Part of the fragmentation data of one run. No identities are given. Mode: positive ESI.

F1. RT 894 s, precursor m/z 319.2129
m/z | 123.034 | 135.036 | 137.099 | 149.086 | 151.152 | 165.088 | 177.211 | 179.094 | 197.145 | 207.157 | 243.254 | 259.232 | 261.235 | 263.084 | 263.738 | 273.228 | 277.246 | 283.199 | 287.198 | 291.339 | 301.240 | 302.170
Relative intensity | 5 | 6 | 25 | 13 | 5 | 9 | 3 | 20 | 93 | 17 | 4 | 6 | 9 | 100 | 8 | 11 | 4 | 4 | 3 | 4 | 90 | 3

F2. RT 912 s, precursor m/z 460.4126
m/z | 109.076 | 109.101 | 123.117 | 135.080 | 140.143 | 149.059 | 209.151 | 235.166 | 321.275 | 347.140 | 347.291 | 348.150 | 348.286 | 404.206 | 445.252 | 460.411
Relative intensity | 1 | 1 | 1 | 1 | 51 | 1 | 3 | 2 | 20 | 1 | 10 | 1 | 31 | 1 | 1 | 100

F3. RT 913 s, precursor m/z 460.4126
m/z | 140.104 | 209.210 | 311.223 | 321.303 | 322.149 | 339.317 | 347.297 | 348.348 | 397.385 | 400.343 | 403.315 | 404.394 | 405.310 | 407.357 | 415.358 | 418.835 | 424.432 | 425.344 | 428.396 | 442.371 | 443.378 | 451.359
Relative intensity | 10 | 2 | 2 | 37 | 2 | 4 | 8 | 100 | 2 | 3 | 4 | 13 | 2 | 2 | 2 | 2 | 3 | 4 | 3 | 20 | 26 | 5

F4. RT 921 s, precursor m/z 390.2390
m/z | 126.084 | 223.138 | 292.363 | 306.210 | 307.172 | 334.325 | 355.269 | 362.322 | 371.457 | 372.319 | 373.225
Relative intensity | 1 | 3 | 1 | 100 | 20 | 2 | 2 | 6 | 1 | 9 | 5

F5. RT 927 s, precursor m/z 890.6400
m/z | 217.026 | 227.164 | 228.186 | 229.223 | 233.139 | 275.227 | 291.264 | 333.148 | 349.294 | 391.245 | 407.347 | 465.475 | 507.308 | 523.220 | 541.520 | 581.516 | 599.458 | 705.794 | 803.722 | 872.495 | 873.687 | 890.638
Relative intensity | 12 | 10 | 5 | 2 | 3 | 9 | 4 | 9 | 2 | 6 | 2 | 3 | 2 | 2 | 2 | 2 | 2 | 2 | 4 | 11 | 100 | 3

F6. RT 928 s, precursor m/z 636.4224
m/z | 103.039 | 104.042 | 105.043 | 121.065 | 122.068 | 133.086 | 147.065 | 147.080 | 148.083 | 149.095 | 165.091 | 166.094 | 209.118 | 233.189 | 234.193 | 235.196 | 277.216 | 278.219 | 279.222
Relative intensity | 100 | 22 | 10 | 11 | 4 | 2 | 4 | 5 | 3 | 1 | 6 | 3 | 1 | 12 | 9 | 6 | 8 | 7 | 4

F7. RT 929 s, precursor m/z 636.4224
m/z | 191.046 | 209.160 | 235.159 | 236.135 | 237.151 | 255.247 | 277.347 | 278.290 | 279.268 | 280.339 | 281.189 | 321.306 | 322.293 | 323.299 | 324.247 | 367.353 | 506.371 | 507.353 | 523.558 | 524.544 | 618.558 | 619.536
Relative intensity | 5 | 4 | 17 | 12 | 7 | 4 | 17 | 18 | 17 | 6 | 6 | 7 | 11 | 13 | 5 | 3 | 17 | 35 | 3 | 6 | 15 | 100

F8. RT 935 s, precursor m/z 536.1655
m/z | 147.066 | 149.045 | 167.055 | 221.084 | 223.063 | 225.043 | 239.095 | 281.051 | 283.029 | 299.062 | 326.965 | 341.018 | 344.976 | 355.069 | 359.028 | 415.036 | 503.106
Relative intensity | 3 | 53 | 17 | 11 | 10 | 5 | 7 | 59 | 2 | 100 | 5 | 8 | 25 | 3 | 16 | 40 | 1

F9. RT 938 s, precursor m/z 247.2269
m/z | 89.076 | 107.049 | 123.074 | 135.045 | 137.131 | 149.151 | 163.108 | 165.189 | 173.133 | 175.208 | 176.118 | 177.200 | 185.225 | 187.150 | 189.233 | 191.150 | 201.199 | 203.143 | 205.207 | 219.245 | 229.141 | 230.018
Relative intensity | 20 | 100 | 5 | 22 | 11 | 33 | 26 | 3 | 4 | 7 | 3 | 24 | 4 | 6 | 10 | 52 | 7 | 3 | 14 | 11 | 78 | 4

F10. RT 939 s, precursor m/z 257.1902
m/z | 111.138 | 123.163 | 135.180 | 144.141 | 145.107 | 153.177 | 157.162 | 173.119 | 175.200 | 179.148 | 187.179 | 197.221 | 199.193 | 201.216 | 211.054 | 212.040 | 215.188 | 221.273 | 225.192 | 229.213 | 239.208 | 240.221
Relative intensity | 4 | 3 | 5 | 5 | 4 | 2 | 3 | 9 | 5 | 3 | 12 | 5 | 6 | 16 | 5 | 3 | 9 | 6 | 6 | 4 | 100 | 8

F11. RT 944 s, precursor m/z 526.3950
m/z | 173.130 | 227.208 | 231.161 | 385.344 | 481.435 | 508.569 | 509.459 | 510.366
Relative intensity | 5 | 12 | 3 | 36 | 4 | 9 | 100 | 1

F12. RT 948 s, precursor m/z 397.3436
m/z | 149.027 | 225.252 | 239.174 | 253.232 | 257.294 | 267.213 | 271.275 | 275.214 | 281.248 | 309.304 | 323.330 | 337.251 | 339.368 | 341.320 | 351.315 | 353.299 | 355.424 | 361.330 | 365.291 | 378.656 | 379.345 | 380.398
Relative intensity | 11 | 4 | 4 | 5 | 4 | 5 | 4 | 18 | 4 | 5 | 6 | 23 | 5 | 10 | 11 | 4 | 4 | 14 | 11 | 7 | 100 | 10

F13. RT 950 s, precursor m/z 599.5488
m/z | 140.074 | 348.308 | 374.290 | 460.457 | 461.212 | 486.560 | 487.485 | 488.407 | 543.253 | 581.388
Relative intensity | 3 | 6 | 2 | 59 | 2 | 11 | 100 | 2 | 6 | 1

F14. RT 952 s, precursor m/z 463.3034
m/z | 319.289 | 323.339 | 333.401 | 349.278 | 350.405 | 351.299 | 356.767 | 359.335 | 363.436 | 370.786 | 376.294 | 403.279 | 405.267 | 407.273 | 417.402 | 427.408 | 428.413 | 431.432 | 444.406 | 445.413 | 446.207 | 454.677
Relative intensity | 2 | 2 | 2 | 3 | 3 | 2 | 2 | 2 | 2 | 13 | 8 | 4 | 100 | 3 | 2 | 5 | 3 | 6 | 5 | 35 | 34 | 4

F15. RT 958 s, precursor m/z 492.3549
m/z | 124.112 | 136.052 | 138.049 | 140.144 | 303.181 | 306.095 | 361.156 | 362.159 | 363.171 | 363.273 | 364.175 | 364.277 | 375.251 | 376.176 | 380.274 | 405.249 | 417.218 | 418.222 | 420.238 | 436.232 | 474.284
Relative intensity | 2 | 2 | 20 | 2 | 22 | 1 | 9 | 22 | 2 | 10 | 6 | 10 | 17 | 1 | 1 | 20 | 18 | 100 | 2 | 2 | 32

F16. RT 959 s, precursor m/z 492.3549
m/z | 138.017 | 363.297 | 364.370 | 379.335 | 380.274 | 393.434 | 405.294 | 417.159 | 418.254 | 419.194 | 420.302 | 432.219 | 434.472 | 435.296 | 436.260 | 456.399 | 457.312 | 473.460 | 474.375 | 475.483 | 483.582 | 492.360
Relative intensity | 2 | 14 | 7 | 5 | 2 | 2 | 91 | 4 | 18 | 1 | 3 | 2 | 2 | 4 | 15 | 3 | 2 | 6 | 100 | 5 | 8 | 7

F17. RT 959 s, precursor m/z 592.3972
m/z | 103.039 | 104.042 | 105.043 | 121.065 | 133.086 | 147.065 | 148.069 | 165.091 | 166.094 | 209.117 | 210.120 | 233.190 | 234.192 | 235.117 | 235.196 | 236.121 | 237.122 | 277.216 | 278.219 | 279.222 | 463.244 | 592.397
Relative intensity | 100 | 24 | 11 | 8 | 6 | 9 | 4 | 13 | 8 | 7 | 4 | 7 | 6 | 8 | 4 | 6 | 3 | 14 | 17 | 13 | 6 | 29

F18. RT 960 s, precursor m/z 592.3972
m/z | 165.108 | 191.078 | 209.075 | 210.152 | 235.126 | 236.097 | 237.072 | 253.131 | 255.184 | 277.254 | 278.236 | 279.184 | 280.134 | 281.145 | 321.246 | 322.250 | 323.255 | 461.228 | 462.306 | 463.271 | 574.443 | 575.472
Relative intensity | 3 | 3 | 4 | 4 | 9 | 8 | 5 | 2 | 3 | 7 | 8 | 11 | 3 | 3 | 4 | 6 | 6 | 7 | 24 | 37 | 19 | 100

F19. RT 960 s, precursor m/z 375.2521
m/z | 190.110 | 206.128 | 207.136 | 208.120 | 234.123 | 259.144 | 274.167 | 291.194 | 317.173 | 317.222 | 318.181 | 332.233 | 375.250
Relative intensity | 3 | 1 | 11 | 2 | 4 | 4 | 4 | 100 | 1 | 1 | 9 | 4 | 27

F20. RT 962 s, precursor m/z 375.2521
m/z | 217.133 | 232.154 | 253.229 | 259.154 | 259.756 | 274.222 | 275.171 | 290.279 | 291.240 | 292.182 | 301.200 | 315.229 | 317.264 | 318.226 | 319.266 | 330.344 | 331.304 | 332.269 | 333.368 | 357.308 | 358.337 | 360.366
Relative intensity | 3 | 3 | 1 | 28 | 1 | 65 | 4 | 4 | 100 | 7 | 4 | 1 | 17 | 20 | 4 | 3 | 7 | 2 | 2 | 8 | 2 | 1

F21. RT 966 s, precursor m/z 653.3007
m/z | 523.383 | 541.234 | 551.325 | 579.297 | 581.323 | 595.469 | 597.344 | 598.504 | 607.549 | 635.374 | 636.436
Relative intensity | 1 | 16 | 1 | 12 | 7 | 1 | 100 | 2 | 1 | 33 | 1

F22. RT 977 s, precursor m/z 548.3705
m/z | 103.039 | 104.042 | 105.043 | 119.086 | 120.966 | 121.065 | 122.068 | 147.065 | 147.080 | 148.084 | 164.008 | 165.091 | 166.094 | 233.190 | 234.193 | 235.195 | 277.214 | 278.220 | 279.221 | 385.273 | 393.300 | 407.256
Relative intensity | 100 | 23 | 13 | 4 | 21 | 16 | 7 | 5 | 6 | 3 | 8 | 8 | 5 | 9 | 10 | 6 | 5 | 7 | 5 | 17 | 3 | 10

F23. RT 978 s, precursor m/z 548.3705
m/z | 165.110 | 166.090 | 209.109 | 210.135 | 235.169 | 236.151 | 253.175 | 254.193 | 277.237 | 278.278 | 279.233 | 321.297 | 322.338 | 323.330 | 417.304 | 418.300 | 419.287 | 435.384 | 436.409 | 505.324 | 530.489 | 531.445
Relative intensity | 8 | 7 | 7 | 7 | 19 | 13 | 5 | 5 | 12 | 20 | 12 | 6 | 9 | 5 | 38 | 100 | 66 | 5 | 5 | 30 | 63 | 80

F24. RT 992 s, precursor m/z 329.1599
m/z | 149.144 | 185.212 | 187.169 | 191.165 | 197.103 | 207.249 | 213.234 | 217.125 | 227.201 | 251.080 | 253.048 | 255.233 | 259.262 | 269.259 | 271.112 | 273.127 | 283.225 | 287.295 | 293.282 | 297.335 | 311.251 | 312.267
Relative intensity | 4 | 4 | 100 | 5 | 7 | 12 | 9 | 11 | 10 | 12 | 32 | 11 | 11 | 79 | 7 | 45 | 12 | 6 | 5 | 5 | 61 | 9

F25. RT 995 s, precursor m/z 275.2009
m/z | 134.871 | 149.181 | 151.130 | 163.211 | 165.155 | 179.146 | 189.168 | 191.127 | 191.936 | 201.190 | 203.153 | 205.183 | 215.175 | 217.164 | 219.251 | 229.259 | 231.241 | 233.207 | 240.273 | 247.158 | 257.178 | 258.203
Relative intensity | 3 | 11 | 3 | 3 | 3 | 4 | 3 | 100 | 4 | 9 | 5 | 11 | 8 | 7 | 14 | 6 | 13 | 12 | 3 | 7 | 88 | 14

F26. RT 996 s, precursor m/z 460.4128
m/z | 140.181 | 271.236 | 286.257 | 321.281 | 347.430 | 348.372 | 349.376 | 383.378 | 400.285 | 401.330 | 402.361 | 403.309 | 404.298 | 413.369 | 415.438 | 416.434 | 417.352 | 425.472 | 442.439 | 443.373 | 444.348 | 445.349
Relative intensity | 8 | 6 | 13 | 37 | 15 | 100 | 8 | 4 | 5 | 9 | 8 | 16 | 42 | 4 | 5 | 4 | 4 | 9 | 47 | 90 | 5 | 21

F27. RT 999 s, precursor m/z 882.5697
m/z | 184.139 | 216.115 | 298.251 | 302.190 | 367.343 | 385.323 | 416.264 | 467.383 | 499.331 | 581.452 | 582.573 | 585.476 | 610.536 | 650.542 | 668.554 | 699.490 | 742.488 | 750.632 | 782.579 | 795.664 | 864.663 | 865.754
Relative intensity | 6 | 7 | 15 | 3 | 3 | 11 | 2 | 30 | 37 | 100 | 2 | 9 | 4 | 2 | 16 | 3 | 6 | 38 | 56 | 2 | 4 | 7

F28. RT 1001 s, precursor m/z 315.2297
m/z | 149.086 | 191.184 | 194.898 | 203.151 | 215.147 | 229.192 | 231.226 | 233.129 | 241.212 | 243.108 | 245.190 | 251.285 | 255.254 | 257.296 | 259.179 | 269.302 | 273.211 | 279.221 | 283.220 | 287.273 | 297.243 | 301.207
Relative intensity | 17 | 9 | 7 | 10 | 7 | 8 | 7 | 38 | 8 | 8 | 16 | 7 | 16 | 14 | 20 | 13 | 7 | 16 | 7 | 14 | 100 | 8

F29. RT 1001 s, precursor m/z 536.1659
m/z | 147.065 | 149.045 | 167.055 | 221.084 | 223.063 | 225.043 | 239.094 | 281.051 | 297.082 | 299.062 | 326.965 | 341.017 | 344.976 | 355.069 | 359.028 | 415.036 | 503.107
Relative intensity | 2 | 49 | 16 | 10 | 10 | 4 | 6 | 58 | 2 | 100 | 5 | 8 | 20 | 2 | 16 | 43 | 4

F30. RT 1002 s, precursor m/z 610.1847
m/z | 147.065 | 149.045 | 167.055 | 184.073 | 221.084 | 225.042 | 239.094 | 266.999 | 268.978 | 281.051 | 285.009 | 299.061 | 326.966 | 339.038 | 341.018 | 344.976 | 355.069 | 359.028 | 373.081 | 400.984 | 415.036 | 418.995
Relative intensity | 3 | 49 | 14 | 3 | 52 | 7 | 34 | 10 | 3 | 28 | 97 | 51 | 3 | 3 | 2 | 16 | 100 | 3 | 2 | 25 | 9 | 17

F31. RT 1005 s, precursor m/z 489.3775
m/z | 103.054 | 105.070 | 111.044 | 119.049 | 121.065 | 140.107 | 223.130 | 233.117 | 335.255 | 362.230 | 377.254 | 417.334 | 474.355 | 489.378
Relative intensity | 1 | 73 | 1 | 9 | 1 | 4 | 2 | 1 | 3 | 2 | 31 | 1 | 2 | 100

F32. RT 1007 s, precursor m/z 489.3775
m/z | 105.075 | 119.048 | 203.073 | 207.215 | 209.127 | 223.166 | 229.063 | 233.122 | 247.143 | 263.168 | 265.130 | 293.082 | 335.283 | 369.208 | 377.287 | 378.081 | 383.190 | 417.354 | 431.284 | 471.349 | 472.387 | 474.421
Relative intensity | 7 | 5 | 3 | 4 | 6 | 3 | 11 | 8 | 5 | 3 | 8 | 24 | 8 | 27 | 100 | 4 | 32 | 2 | 2 | 13 | 9 | 6

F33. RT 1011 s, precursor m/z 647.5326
m/z | 140.113 | 396.332 | 460.460 | 486.538 | 488.458 | 508.444 | 509.353 | 517.427 | 526.531 | 534.537 | 535.485 | 536.394 | 547.428 | 548.628 | 563.485 | 573.488 | 587.332 | 589.560 | 600.597 | 617.665 | 629.535 | 630.466
Relative intensity | 3 | 5 | 4 | 2 | 1 | 63 | 2 | 2 | 9 | 4 | 100 | 3 | 34 | 1 | 2 | 2 | 2 | 2 | 32 | 4 | 13 | 4

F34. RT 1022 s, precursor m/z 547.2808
m/z | 103.039 | 104.042 | 121.065 | 122.068 | 133.086 | 134.089 | 147.080 | 165.091 | 166.094 | 177.112 | 209.117 | 233.189 | 247.206 | 248.209 | 277.215 | 278.218 | 291.231 | 292.235 | 349.258 | 393.321 | 435.319 | 461.383
Relative intensity | 66 | 5 | 20 | 6 | 44 | 10 | 6 | 25 | 8 | 8 | 11 | 5 | 10 | 8 | 11 | 5 | 12 | 17 | 48 | 12 | 21 | 100

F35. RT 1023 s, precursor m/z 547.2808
m/z | 235.140 | 277.251 | 349.320 | 403.307 | 404.359 | 417.290 | 418.305 | 435.406 | 460.445 | 461.469 | 517.545 | 528.558 | 529.493 | 530.461 | 531.413
Relative intensity | 1 | 2 | 7 | 3 | 1 | 10 | 3 | 13 | 1 | 32 | 1 | 5 | 100 | 71 | 1

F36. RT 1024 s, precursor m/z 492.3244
m/z | 105.070 | 106.073 | 225.144 | 276.204 | 379.268 | 380.274 | 445.363
Relative intensity | 3 | 2 | 3 | 1 | 69 | 100 | 2

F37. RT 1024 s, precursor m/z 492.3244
m/z | 362.385 | 363.303 | 378.459 | 379.347 | 380.335 | 381.360 | 399.937 | 405.344 | 429.445 | 432.403 | 434.457 | 436.292 | 445.542 | 447.427 | 457.428 | 473.691 | 475.399 | 476.292 | 477.469 | 483.931
Relative intensity | 1 | 2 | 2 | 100 | 94 | 2 | 2 | 1 | 1 | 1 | 2 | 1 | 1 | 1 | 1 | 2 | 56 | 3 | 1 | 4

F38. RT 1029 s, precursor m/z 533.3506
m/z | 255.223 | 379.332 | 390.357 | 391.253 | 392.442 | 403.195 | 419.319 | 420.473 | 435.304 | 445.430 | 457.498 | 473.354 | 475.527 | 477.328 | 487.466 | 497.451 | 498.378 | 501.358 | 514.767 | 515.441 | 516.419 | 524.687
Relative intensity | 7 | 8 | 7 | 7 | 19 | 9 | 7 | 7 | 27 | 6 | 13 | 17 | 25 | 10 | 7 | 8 | 9 | 8 | 15 | 100 | 71 | 9

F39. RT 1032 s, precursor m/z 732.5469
m/z | 97.101 | 99.117 | 111.117 | 113.132 | 117.091 | 127.149 | 131.070 | 133.086 | 135.101 | 161.116 | 169.195 | 175.096 | 177.112 | 184.073 | 213.220 | 221.138 | 257.247 | 301.271
Relative intensity | 5 | 3 | 4 | 2 | 16 | 1 | 5 | 100 | 2 | 2 | 3 | 3 | 25 | 54 | 1 | 3 | 4 | 1

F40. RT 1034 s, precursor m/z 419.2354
m/z | 265.298 | 275.221 | 293.273 | 307.300 | 359.377 | 363.205 | 363.841 | 373.440 | 375.462 | 384.431 | 401.372 | 402.389 | 410.900
Relative intensity | 2 | 1 | 2 | 1 | 1 | 100 | 4 | 1 | 1 | 1 | 12 | 6 | 2

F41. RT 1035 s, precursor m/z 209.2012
m/z | 99.082 | 111.111 | 113.052 | 121.056 | 123.058 | 125.013 | 133.001 | 134.968 | 137.095 | 139.123 | 147.081 | 149.175 | 149.825 | 151.145 | 153.134 | 163.130 | 165.153 | 167.138 | 167.988 | 177.121 | 182.182 | 191.125
Relative intensity | 3 | 3 | 3 | 9 | 9 | 4 | 3 | 6 | 6 | 6 | 4 | 17 | 3 | 8 | 12 | 13 | 3 | 13 | 3 | 3 | 26 | 100

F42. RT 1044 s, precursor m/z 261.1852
m/z | 107.128 | 121.100 | 123.021 | 135.075 | 139.155 | 149.009 | 151.123 | 163.141 | 177.091 | 187.140 | 190.232 | 191.086 | 201.055 | 203.147 | 205.095 | 215.232 | 217.107 | 219.195 | 233.230 | 243.152 | 244.087 | 261.189
Relative intensity | 7 | 5 | 5 | 16 | 7 | 39 | 5 | 13 | 22 | 11 | 7 | 60 | 6 | 34 | 42 | 6 | 7 | 13 | 11 | 100 | 8 | 54

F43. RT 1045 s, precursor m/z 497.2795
m/z | 255.221 | 385.312 | 397.380 | 423.367 | 437.339 | 439.371 | 441.295 | 442.310 | 451.405 | 465.320 | 479.409 | 480.450
Relative intensity | 1 | 1 | 1 | 1 | 4 | 1 | 100 | 4 | 2 | 2 | 12 | 11

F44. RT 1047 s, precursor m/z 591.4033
m/z | 255.237 | 316.120 | 409.358 | 451.340 | 462.283 | 479.405 | 480.438 | 499.442 | 504.509 | 530.549 | 532.613 | 533.396 | 534.382 | 546.402 | 549.286 | 556.446 | 557.359 | 560.270 | 574.577 | 575.444 | 581.210 | 584.079
Relative intensity | 29 | 2 | 3 | 3 | 3 | 3 | 3 | 3 | 3 | 3 | 6 | 21 | 100 | 2 | 6 | 4 | 3 | 4 | 25 | 44 | 3 | 76

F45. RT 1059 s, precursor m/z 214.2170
m/z | 96.092 | 97.081 | 97.983 | 115.918 | 123.163 | 126.044 | 136.102 | 137.048 | 141.124 | 158.038 | 161.207 | 168.151 | 169.162 | 186.213 | 195.239 | 196.212 | 197.217 | 209.259
Relative intensity | 2 | 2 | 2 | 7 | 5 | 3 | 2 | 7 | 3 | 100 | 6 | 9 | 2 | 14 | 2 | 57 | 33 | 2

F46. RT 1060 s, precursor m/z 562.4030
m/z | 323.280 | 384.934 | 432.454 | 449.401 | 450.371 | 456.714 | 460.424 | 475.436 | 486.343 | 502.422 | 503.401 | 504.582 | 513.366 | 517.517 | 518.487 | 526.955 | 527.587 | 530.402 | 544.314 | 545.419 | 548.648 | 553.887
Relative intensity | 7 | 7 | 8 | 7 | 26 | 6 | 9 | 13 | 7 | 12 | 7 | 15 | 8 | 9 | 9 | 14 | 8 | 16 | 72 | 100 | 7 | 12

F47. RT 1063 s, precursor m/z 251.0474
m/z | 95.105 | 109.148 | 123.112 | 127.101 | 135.112 | 137.112 | 149.166 | 151.138 | 165.203 | 175.057 | 176.208 | 187.042 | 193.187 | 195.100 | 197.212 | 205.175 | 207.164 | 209.181 | 215.249 | 223.277 | 233.199 | 234.221
Relative intensity | 4 | 3 | 13 | 2 | 4 | 3 | 10 | 4 | 4 | 7 | 5 | 2 | 8 | 7 | 2 | 8 | 4 | 9 | 12 | 4 | 100 | 4

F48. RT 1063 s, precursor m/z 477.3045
m/z | 95.086 | 102.128 | 109.100 | 121.102 | 122.054 | 123.041 | 123.080 | 123.117 | 133.085 | 137.133 | 149.059 | 195.137 | 308.113 | 309.115 | 363.169 | 364.175 | 365.177 | 389.309 | 415.386 | 421.244 | 459.344 | 459.386
Relative intensity | 2 | 100 | 2 | 2 | 3 | 2 | 2 | 3 | 2 | 2 | 4 | 2 | 5 | 6 | 4 | 20 | 28 | 1 | 3 | 5 | 4 | 2

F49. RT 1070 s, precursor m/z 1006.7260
m/z | 217.143 | 233.187 | 275.198 | 291.243 | 333.144 | 349.372 | 367.407 | 391.290 | 407.493 | 449.360 | 465.463 | 507.427 | 523.410 | 541.547 | 565.455 | 599.588 | 639.634 | 715.577 | 950.671 | 951.650 | 989.218 | 989.952
Relative intensity | 13 | 11 | 20 | 10 | 16 | 11 | 4 | 8 | 7 | 5 | 10 | 5 | 5 | 6 | 9 | 5 | 7 | 6 | 10 | 4 | 37 | 100

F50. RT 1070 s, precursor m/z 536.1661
m/z | 147.065 | 149.045 | 167.055 | 184.073 | 221.084 | 223.063 | 225.042 | 239.094 | 281.051 | 283.030 | 285.009 | 299.061 | 324.986 | 326.965 | 341.017 | 344.976 | 355.069 | 359.028 | 399.006 | 415.036
Relative intensity | 3 | 61 | 20 | 6 | 10 | 9 | 9 | 7 | 56 | 2 | 2 | 100 | 1 | 7 | 6 | 32 | 2 | 13 | 1 | 13

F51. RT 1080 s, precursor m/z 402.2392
m/z | 203.156 | 227.271 | 233.177 | 276.305 | 283.286 | 286.279 | 301.241 | 302.340 | 312.318 | 314.219 | 318.221 | 325.301 | 339.287 | 342.392 | 343.362 | 357.281 | 365.309 | 367.244 | 373.383 | 374.372 | 384.359 | 385.263
Relative intensity | 3 | 3 | 3 | 4 | 4 | 3 | 4 | 3 | 4 | 7 | 100 | 4 | 5 | 5 | 5 | 9 | 7 | 11 | 8 | 9 | 55 | 55

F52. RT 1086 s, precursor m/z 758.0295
m/z | 149.045 | 167.055 | 184.073 | 221.084 | 223.063 | 225.042 | 239.094 | 281.051 | 285.009 | 299.061 | 340.004 | 341.017 | 344.975 | 355.069 | 359.028 | 387.210 | 400.982 | 415.036 | 429.088 | 475.001 | 519.264 | 645.470
Relative intensity | 67 | 21 | 16 | 33 | 4 | 33 | 23 | 57 | 18 | 100 | 14 | 33 | 27 | 37 | 72 | 3 | 3 | 42 | 8 | 5 | 3 | 4

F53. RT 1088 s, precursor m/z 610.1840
m/z | 103.039 | 133.086 | 149.045 | 167.055 | 221.084 | 225.043 | 239.095 | 266.999 | 268.979 | 281.051 | 285.009 | 299.061 | 326.965 | 339.037 | 344.976 | 355.070 | 359.030 | 373.079 | 400.985 | 415.036 | 418.995 | 489.054
Relative intensity | 4 | 2 | 19 | 6 | 27 | 3 | 18 | 4 | 1 | 13 | 34 | 24 | 1 | 1 | 6 | 100 | 1 | 2 | 12 | 10 | 8 | 2

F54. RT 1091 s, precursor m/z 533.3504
m/z | 311.262 | 348.888 | 382.336 | 403.338 | 420.475 | 421.364 | 430.890 | 441.494 | 458.794 | 473.422 | 475.523 | 477.219 | 479.225 | 484.504 | 487.384 | 488.309 | 497.378 | 507.864 | 514.359 | 515.438 | 516.486 | 518.490
Relative intensity | 6 | 6 | 5 | 5 | 6 | 9 | 5 | 5 | 9 | 12 | 9 | 61 | 7 | 5 | 11 | 5 | 17 | 7 | 5 | 100 | 20 | 5

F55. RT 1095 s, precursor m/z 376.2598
m/z | 238.225 | 292.245 | 293.198 | 302.282 | 306.293 | 320.252 | 330.254 | 340.320 | 341.219 | 348.420 | 357.440 | 358.339 | 359.174 | 368.090
Relative intensity | 5 | 18 | 40 | 10 | 5 | 12 | 6 | 6 | 10 | 6 | 5 | 100 | 46 | 5

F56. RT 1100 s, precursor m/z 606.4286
m/z | 265.295 | 266.257 | 267.270 | 268.315 | 341.406 | 353.378 | 381.373 | 462.403 | 463.457 | 466.511 | 492.530 | 493.508 | 494.528 | 532.603 | 548.311 | 551.372 | 570.617 | 571.509 | 587.788 | 588.581 | 589.500 | 597.871
Relative intensity | 30 | 12 | 14 | 8 | 8 | 9 | 14 | 8 | 9 | 16 | 23 | 62 | 19 | 10 | 8 | 14 | 11 | 14 | 9 | 44 | 100 | 32

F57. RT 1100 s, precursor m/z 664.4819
m/z | 115.075 | 127.964 | 132.138 | 133.086 | 134.078 | 184.073 | 277.217 | 301.690 | 359.781 | 449.079 | 462.813 | 495.265 | 496.268 | 551.326 | 552.332 | 575.917 | 579.754 | 608.395 | 617.656
Relative intensity | 27 | 6 | 7 | 29 | 5 | 54 | 14 | 6 | 7 | 6 | 7 | 34 | 100 | 16 | 91 | 7 | 6 | 27 | 6

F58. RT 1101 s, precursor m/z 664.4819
m/z | 479.449 | 551.586 | 552.593 | 562.567 | 579.548 | 592.220 | 601.451 | 604.677 | 605.787 | 606.527 | 607.591 | 608.522 | 609.426 | 615.434 | 621.556 | 628.652 | 629.497 | 632.507 | 637.804 | 646.479 | 647.565 | 653.392
Relative intensity | 4 | 8 | 18 | 4 | 4 | 3 | 3 | 5 | 20 | 100 | 18 | 94 | 5 | 4 | 4 | 4 | 8 | 4 | 4 | 25 | 42 | 3

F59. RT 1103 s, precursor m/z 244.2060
m/z | 62.092 | 142.069 | 146.180 | 167.178 | 168.077 | 170.141 | 180.190 | 185.054 | 187.094 | 198.199 | 199.246 | 202.151 | 208.219 | 209.235 | 216.079 | 217.907 | 226.216 | 227.184 | 228.186
Relative intensity | 2 | 2 | 1 | 2 | 1 | 2 | 1 | 3 | 2 | 3 | 1 | 4 | 4 | 13 | 2 | 2 | 100 | 30 | 2

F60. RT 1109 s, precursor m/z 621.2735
m/z | 147.117 | 239.047 | 253.098 | 295.109 | 369.182 | 377.055 | 433.117 | 509.148 | 565.210 | 621.273
Relative intensity | 1 | 2 | 1 | 2 | 2 | 8 | 13 | 19 | 100 | 94

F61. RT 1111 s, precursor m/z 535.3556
m/z | 215.136 | 394.930 | 423.457 | 436.503 | 437.487 | 438.897 | 447.487 | 456.125 | 461.439 | 475.391 | 476.396 | 477.518 | 479.445 | 489.458 | 491.391 | 499.593 | 500.452 | 503.255 | 509.727 | 517.496 | 518.476 | 519.307
Relative intensity | 7 | 6 | 7 | 5 | 13 | 9 | 5 | 4 | 8 | 100 | 16 | 18 | 8 | 6 | 7 | 9 | 4 | 12 | 4 | 62 | 17 | 11

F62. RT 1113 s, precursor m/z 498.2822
m/z | 184.032 | 185.061 | 186.107 | 353.662 | 372.396 | 385.326 | 410.402 | 413.892 | 414.969 | 422.469 | 438.231 | 441.230 | 442.270 | 453.427 | 462.480 | 463.397 | 465.657 | 466.472 | 479.367 | 480.410 | 481.350 | 489.677
Relative intensity | 21 | 12 | 7 | 2 | 2 | 3 | 2 | 5 | 2 | 2 | 4 | 100 | 74 | 3 | 3 | 3 | 3 | 2 | 13 | 50 | 16 | 2

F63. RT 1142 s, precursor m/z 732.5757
m/z | 106.893 | 115.112 | 117.091 | 118.094 | 133.086 | 173.154 | 174.157 | 184.073 | 255.231 | 256.235 | 257.239 | 318.717
Relative intensity | 3 | 11 | 7 | 4 | 12 | 15 | 7 | 100 | 27 | 22 | 10 | 2

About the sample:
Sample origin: Homo sapiens
MS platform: LTQ Orbitrap Velos
Sample: treatment: icMERS-CoV infection; method: lipidomics LC-MS/MS, HSST3 column, positive mode; time: 36 h; material: primary lung fibroblasts
Data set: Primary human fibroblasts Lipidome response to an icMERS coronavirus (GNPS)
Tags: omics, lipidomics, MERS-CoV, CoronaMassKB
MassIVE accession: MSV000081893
